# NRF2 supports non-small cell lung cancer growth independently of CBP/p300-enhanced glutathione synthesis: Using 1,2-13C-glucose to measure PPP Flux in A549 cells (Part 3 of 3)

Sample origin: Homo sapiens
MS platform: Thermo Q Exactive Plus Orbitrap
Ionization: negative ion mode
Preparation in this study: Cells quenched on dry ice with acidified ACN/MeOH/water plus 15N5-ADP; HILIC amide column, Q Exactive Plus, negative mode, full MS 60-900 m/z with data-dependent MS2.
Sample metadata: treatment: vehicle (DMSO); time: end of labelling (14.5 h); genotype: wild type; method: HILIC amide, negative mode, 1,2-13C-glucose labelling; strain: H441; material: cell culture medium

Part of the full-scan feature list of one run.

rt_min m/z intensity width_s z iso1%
2.70 95.979 9.1e4 6 - -
2.71 171.077 8.5e4 8 - -
2.71 151.025 8.5e5 3 1 6
2.71 91.029 6.6e5 8 - -
2.71 325.089 4.0e5 6 1 17
2.71 248.849 2.2e5 2 - -
2.71 162.049 8.4e4 6 - -
2.72 99.019 9.6e4 19 - -
2.73 130.991 5.2e5 29 - -
2.73 103.039 2.9e5 3 - -
2.73 125.899 1.4e5 7 - -
2.74 286.912 4.0e5 74 - -
2.74 61.019 1.7e5 2 - -
2.75 116.933 3.0e5 2 - -
2.75 172.097 1.9e5 3 - -
2.76 134.893 8.4e5 2 - -
2.76 156.000 3.9e5 34 - -
2.76 248.846 2.7e5 4 - -
2.76 86.023 1.2e5 3 - -
2.76 116.971 1.3e5 4 - -
2.77 125.899 1.4e5 4 - -
2.77 137.985 1.3e5 24 - -
2.78 249.100 2.6e5 4 - -
2.78 116.923 8.9e4 3 - -
2.79 169.876 2.9e5 14 - -
2.80 225.113 4.5e5 4 1 14
2.80 165.021 1.8e5 6 - -
2.81 140.985 8.1e5 4 - -
2.81 188.971 3.8e5 3 - -
2.81 105.018 1.6e5 4 - -
2.81 251.059 9.3e4 8 - -
2.81 100.932 7.8e5 3 - -
2.81 112.984 6.1e5 43 - -
2.81 144.922 2.5e5 2 - -
2.81 99.924 2.0e5 11 - -
2.81 116.933 2.9e5 6 - -
2.81 91.002 1.1e5 3 - -
2.81 95.975 9.7e4 3 - -
2.81 116.923 9.4e4 3 - -
2.81 116.886 9.1e4 3 - -
2.81 101.932 7.7e4 3 - -
2.82 89.023 6.7e5 1 - -
2.82 248.845 2.7e5 3 - -
2.82 142.974 1.6e5 6 - -
2.82 125.899 1.2e5 7 - -
2.82 339.327 7.9e4 11 - -
2.82 128.009 9.0e4 31 - -
2.83 129.029 1.8e5 11 - -
2.85 130.050 1.2e5 2 - -
2.85 116.034 1.2e5 3 - -
2.85 88.039 9.3e4 3 - -
2.85 127.947 9.0e4 4 - -
2.86 91.049 8.0e5 2 - -
2.86 132.056 5.0e5 2 - -
2.86 134.063 4.2e5 3 - -
2.86 248.843 2.0e5 2 - -
2.86 309.033 1.7e5 2 - -
2.86 234.993 1.1e5 2 - -
2.86 155.070 8.4e4 6 - -
2.86 134.893 7.0e5 3 - -
2.86 133.060 3.9e5 2 - -
2.86 99.924 1.9e5 3 - -
2.86 116.923 9.5e4 8 - -
2.87 217.070 9.7e4 3 - -
2.87 126.018 8.1e4 10 - -
2.88 60.014 8.5e4 3 - -
2.89 92.033 3.3e5 4 - -
2.89 91.027 1.7e5 3 - -
2.90 187.041 8.6e4 4 - -
2.90 129.018 8.1e4 4 - -
2.90 248.994 8.1e4 21 - -
2.91 247.013 1.9e5 15 - -
2.91 171.946 3.3e5 17 - -
2.91 116.933 2.7e5 2 - -
2.92 203.044 1.7e5 10 - -
2.92 185.011 8.6e4 12 - -
2.92 201.037 1.8e5 10 - -
2.92 174.001 1.3e5 7 - -
2.92 239.201 9.1e4 4 - -
2.93 129.091 3.1e5 39 - -
2.93 144.029 1.5e5 13 - -
2.93 262.989 1.3e5 15 - -
2.93 227.059 8.7e4 10 - -
2.93 176.008 7.8e4 7 - -
2.94 169.876 3.4e5 6 - -
2.94 171.026 3.1e5 18 - -
2.94 173.033 2.1e5 15 - -
2.94 215.128 1.0e5 3 - -
2.94 249.020 8.6e4 10 - -
2.95 125.899 1.5e5 9 - -
2.95 116.923 1.1e5 3 - -
2.95 99.924 2.1e5 5 - -
2.96 218.103 5.7e5 2 1 8
2.96 237.951 1.8e5 21 - -
2.96 281.099 1.4e5 3 - -
2.97 116.933 2.9e5 2 - -
2.97 248.846 2.4e5 13 - -
2.97 145.049 2.1e5 5 - -
2.98 289.102 4.8e5 2 1 22
2.98 129.018 8.2e4 4 - -
2.98 333.091 2.0e5 2 - -
2.98 87.007 2.0e5 34 - -
2.98 118.931 1.8e5 19 - -
2.99 249.103 2.0e5 2 - -
2.99 125.899 1.1e5 4 - -
2.99 116.971 1.1e5 4 - -
2.99 91.058 7.8e4 5 - -
3.00 307.112 3.0e5 3 1 20
3.00 173.953 1.7e5 12 - -
3.00 200.022 1.0e5 38 - -
3.01 116.923 1.2e5 6 - -
3.02 121.039 1.0e5 2 - -
3.03 116.933 3.2e5 4 - -
3.03 125.899 1.7e5 3 - -
3.04 156.048 8.5e4 2 - -
3.04 159.058 5.8e5 2 - -
3.04 368.871 1.0e5 3 - -
3.04 158.054 8.4e4 2 - -
3.05 248.850 1.3e5 2 - -
3.05 253.217 9.3e4 4 - -
3.05 114.064 8.5e4 2 - -
3.05 99.924 2.7e5 12 - -
3.05 249.098 2.7e5 5 - -
3.05 82.028 1.9e5 33 - -
3.05 202.996 8.2e4 2 - -
3.07 144.065 1.4e5 2 - -
3.07 121.040 1.4e5 3 - -
3.07 116.971 1.1e5 7 - -
3.07 125.899 1.6e5 3 - -
3.09 116.024 1.6e5 93 - -
3.09 68.013 1.4e5 9 - -
3.09 249.103 1.7e5 2 - -
3.09 243.062 1.3e5 3 - -
3.09 346.551 8.5e4 3 - -
3.10 125.899 2.4e5 4 - -
3.11 341.083 7.7e4 4 - -
3.11 110.035 1.5e5 30 - -
3.12 121.040 3.2e5 5 - -
3.12 102.018 1.1e5 3 - -
3.12 249.099 2.3e5 3 - -
3.12 88.003 2.2e5 3 - -
3.12 151.060 1.1e5 4 - -
3.13 125.899 1.8e5 8 - -
3.13 298.060 8.7e4 2 - -
3.13 144.922 1.2e5 6 - -
3.13 270.889 9.4e4 18 - -
3.14 160.934 1.9e5 16 - -
3.14 116.923 1.5e5 11 - -
3.14 201.112 1.4e5 2 - -
3.14 164.071 6.7e5 6 - -
3.14 433.068 1.6e5 5 1 27
3.14 116.968 1.5e5 4 - -
3.14 248.850 1.2e5 2 - -
3.14 116.888 8.1e4 2 - -
3.14 182.031 2.5e5 2 - -
3.15 116.933 3.1e5 6 - -
3.15 128.034 2.3e5 3 - -
3.15 127.075 1.7e5 2 - -
3.15 216.030 1.3e5 3 - -
3.15 148.905 1.0e5 29 - -
3.15 200.986 1.0e5 2 - -
3.16 171.065 6.8e5 2 1 10
3.16 187.097 1.7e5 6 - -
3.16 120.015 1.1e5 15 - -
3.17 99.924 2.5e5 4 - -
3.17 302.055 1.7e5 74 - -
3.17 164.958 1.0e5 2 - -
3.17 297.243 7.8e4 3 - -
3.17 221.030 1.3e5 11 - -
3.17 127.025 1.2e5 3 - -
3.17 96.968 1.1e5 10 - -
3.17 325.311 9.8e4 4 - -
3.18 248.845 2.2e5 5 - -
3.18 212.090 1.7e5 5 - -
3.18 249.103 1.6e5 2 - -
3.18 87.019 8.9e4 7 - -
3.18 169.086 7.7e4 6 - -
3.19 200.056 1.6e5 2 - -
3.19 173.045 1.6e5 3 - -
3.19 116.971 9.1e4 3 - -
3.19 142.040 8.1e4 2 - -
3.20 94.979 7.2e5 63 - -
3.20 60.019 2.5e5 2 - -
3.20 116.923 1.5e5 4 - -
3.20 196.909 1.3e5 34 - -
3.20 234.958 8.4e4 3 - -
3.20 140.985 4.3e5 24 - -
3.20 132.922 2.6e5 38 - -
3.20 60.014 1.1e5 2 - -
3.20 446.099 7.9e4 1 - -
3.21 112.954 5.4e5 83 - -
3.22 121.040 2.5e5 2 - -
3.22 95.980 7.7e4 29 - -
3.23 99.924 2.4e5 1 - -
3.23 248.850 1.0e5 2 - -
3.24 95.979 9.7e4 15 - -
3.24 118.926 5.9e5 72 - -
3.25 125.899 1.9e5 5 - -
3.25 404.077 1.4e5 3 - -
3.26 113.023 2.6e5 7 - -
3.26 116.923 1.6e5 5 - -
3.26 201.534 1.3e5 2 - -
3.26 179.055 5.6e5 6 1 10
3.26 157.086 2.4e5 88 - -
3.26 143.034 1.2e5 8 - -
3.27 116.886 1.5e5 6 - -
3.27 227.960 1.1e5 3 - -
3.27 116.933 3.8e5 2 - -
3.27 248.845 2.2e5 3 - -
3.27 161.044 1.5e5 7 - -
3.27 302.000 1.2e5 2 - -
3.27 308.099 9.3e4 4 - -
3.27 273.891 8.4e4 26 - -
3.28 121.039 3.2e5 2 - -
3.28 249.103 1.6e5 2 - -
3.28 290.894 1.2e5 32 - -
3.29 131.089 2.6e5 11 - -
3.30 169.876 3.7e5 40 - -
3.30 116.933 3.3e5 6 - -
3.30 217.011 2.0e5 4 - -
3.30 288.076 1.0e5 5 - -
3.30 141.069 7.8e4 3 - -
3.30 118.029 2.4e5 37 - -
3.30 360.977 9.0e4 8 - -
3.30 203.990 9.4e4 10 - -
3.30 211.133 9.0e4 1 - -
3.31 125.899 2.1e5 4 - -
3.31 131.034 6.3e5 2 1 6
3.31 121.040 3.8e5 3 - -
3.33 171.065 5.1e5 5 - -
3.33 248.846 2.0e5 4 - -
3.33 200.986 8.6e4 5 - -
3.34 125.898 1.6e5 9 - -
3.34 295.920 1.0e5 4 - -
3.34 449.063 8.1e4 7 - -
3.34 273.883 3.1e5 36 - -
3.34 99.924 2.4e5 13 - -
3.34 310.902 1.7e5 20 - -
3.34 224.027 1.7e5 10 2 28
3.34 148.905 1.1e5 3 - -
3.35 274.880 1.6e5 12 - -
3.36 142.050 8.4e4 5 - -
3.36 137.034 2.2e5 14 - -
3.36 62.003 2.1e5 4 - -
3.36 249.101 2.0e5 3 - -
3.36 116.968 1.6e5 4 - -
3.36 141.070 8.5e4 4 - -
3.37 121.039 5.2e5 2 - -
3.38 116.034 1.4e5 8 - -
3.39 313.931 8.3e5 48 - -
3.39 60.019 2.3e5 3 - -
3.39 350.860 2.3e5 32 - -
3.39 116.923 1.4e5 7 - -
3.39 170.990 1.2e5 2 - -
3.39 249.096 1.1e5 1 - -
3.39 248.847 2.0e5 4 - -
3.39 60.001 1.6e5 3 - -
3.40 244.094 1.5e5 3 - -
3.40 116.887 1.4e5 2 - -
3.40 121.040 6.7e5 3 1 8
3.40 433.068 3.1e5 9 - -
3.40 115.075 2.3e5 59 - -
3.40 174.992 2.1e5 63 - -
3.40 237.951 1.6e5 19 - -
3.40 141.010 9.4e4 3 - -
3.40 375.098 8.9e4 11 - -
3.41 311.020 5.3e5 11 - -
3.41 116.887 1.1e5 2 - -
3.42 187.097 5.2e5 3 1 13
3.42 391.908 1.5e5 15 - -
3.42 85.003 1.1e5 39 - -
3.42 267.030 8.0e4 3 - -
3.42 116.933 3.5e5 5 - -
3.42 408.067 1.2e5 5 - -
3.42 148.969 9.1e4 5 - -
3.43 116.968 1.5e5 4 - -
3.43 116.923 1.3e5 5 - -
3.43 141.010 1.1e5 1 - -
3.43 217.106 8.1e4 4 - -
3.43 148.043 1.8e5 5 - -
3.43 312.023 1.2e5 6 - -
3.43 141.069 1.4e5 6 - -
3.43 292.891 1.2e5 15 - -
3.44 284.990 1.9e5 15 - -
3.45 134.046 6.2e5 55 - -
3.45 202.025 1.4e5 15 - -
3.46 121.039 5.6e5 2 - -
3.46 124.006 3.1e5 2 - -
3.46 248.846 2.0e5 6 - -
3.46 203.022 1.8e5 30 - -
3.46 216.899 8.9e4 6 - -
3.47 217.011 1.8e5 4 - -
3.47 315.928 1.5e5 13 - -
3.47 141.010 1.3e5 4 - -
3.47 116.923 1.2e5 3 - -
3.47 216.992 1.1e5 16 - -
3.47 201.025 1.1e6 65 - -
3.47 167.877 4.2e5 119 - -
3.47 187.009 1.4e5 7 - -
3.47 359.015 8.8e4 19 - -
3.49 125.899 2.1e5 11 - -
3.49 216.030 2.8e5 13 2 32
3.49 218.006 1.0e6 65 - -
3.49 137.026 9.3e4 8 - -
3.50 300.996 8.4e4 6 - -
3.50 95.980 1.0e5 3 - -
3.51 87.007 2.7e5 17 - -
3.51 246.062 1.9e5 6 - -
3.51 347.043 1.6e5 11 - -
3.51 141.010 1.6e5 3 - -
3.51 244.068 1.1e5 4 - -
3.51 222.076 1.2e6 7 - -
3.51 249.095 1.2e6 7 1 9
3.51 181.070 6.0e5 5 - -
3.51 134.046 5.7e5 5 - -
3.51 245.061 4.2e5 6 - -
3.51 116.933 3.9e5 3 - -
3.51 75.007 2.6e5 60 - -
3.51 244.066 1.2e5 3 - -
3.51 62.984 1.1e5 11 - -
3.51 219.044 1.0e5 4 - -
3.51 122.023 7.7e4 12 - -
3.52 271.094 1.0e5 6 - -
3.53 374.992 4.1e5 36 1 14
3.53 298.142 8.7e4 3 - -
3.53 224.073 3.6e5 7 - -
3.53 116.923 1.2e5 7 - -
3.54 116.070 8.5e5 7 1 8
3.54 94.979 7.5e5 20 - -
3.54 101.023 7.2e5 4 - -
3.54 86.032 1.7e5 6 - -
3.54 220.039 1.5e5 7 - -
3.54 127.896 1.1e5 4 - -
3.54 223.080 9.9e4 7 - -
3.54 346.551 8.4e4 3 - -
3.54 141.054 8.0e4 7 - -
3.54 141.029 7.8e4 10 - -
3.54 242.087 1.3e5 3 - -
3.54 99.007 1.2e5 4 - -
3.54 151.051 1.1e5 6 - -
3.54 283.076 7.8e4 5 - -
3.54 122.974 7.7e4 10 - -
3.55 131.034 2.8e5 9 - -
3.55 120.037 2.4e5 17 - -
3.55 209.004 1.1e5 16 - -
3.55 227.068 2.4e5 6 - -
3.55 140.961 2.0e5 2 - -
3.55 248.844 1.9e5 2 - -
3.55 101.023 8.0e5 3 - -
3.55 123.901 6.3e5 50 - -
3.55 116.933 3.7e5 3 - -
3.55 125.899 2.3e5 6 - -
3.55 99.924 1.8e5 2 - -
3.55 97.019 1.5e5 5 - -
3.55 114.027 1.5e5 4 - -
3.55 263.985 1.5e5 4 - -
3.55 87.035 1.2e5 5 - -
3.56 117.018 9.0e5 10 - -
3.56 145.041 8.7e5 6 - -
3.56 73.019 6.4e5 6 - -
3.56 71.013 6.4e5 6 - -
3.56 242.051 6.4e5 6 1 10
3.56 215.032 5.8e5 7 - -
3.56 179.055 5.6e5 6 - -
3.56 280.988 5.3e5 7 1 11
3.56 121.040 4.0e5 4 - -
3.56 133.041 2.5e5 6 - -
3.56 105.018 1.8e5 7 - -
3.56 150.048 1.1e5 6 - -
3.56 72.016 1.1e5 3 - -
3.56 239.077 9.2e4 7 - -
3.56 371.119 8.7e4 3 - -
3.57 103.030 4.3e5 6 - -
3.57 224.068 2.4e5 6 - -
3.57 249.102 1.5e5 1 - -
3.57 132.037 1.4e5 6 - -
3.57 100.003 1.3e5 27 - -
3.57 128.003 1.1e5 13 - -
3.57 347.545 9.7e4 9 - -
3.57 114.055 6.5e5 4 - -
3.57 113.023 2.1e5 7 - -
3.57 156.943 2.0e5 46 - -
3.57 63.991 1.9e5 13 - -
3.57 185.093 1.6e5 4 - -
3.57 240.099 1.5e5 3 - -
3.57 143.034 1.4e5 4 - -
3.57 89.014 1.3e5 5 - -
3.57 116.042 1.1e5 6 - -
3.57 255.063 1.0e5 3 - -
3.57 102.026 9.3e4 6 - -
3.57 171.873 1.7e5 25 - -
3.57 223.073 9.6e4 8 - -
3.58 186.099 8.4e5 6 - -
3.58 124.065 2.5e5 7 - -
3.58 117.048 1.7e5 2 - -
3.58 189.050 1.7e5 2 - -
3.58 221.070 1.5e5 7 - -
3.58 161.045 1.4e5 6 - -
3.58 93.048 1.1e5 6 - -
3.58 92.042 1.1e5 6 - -
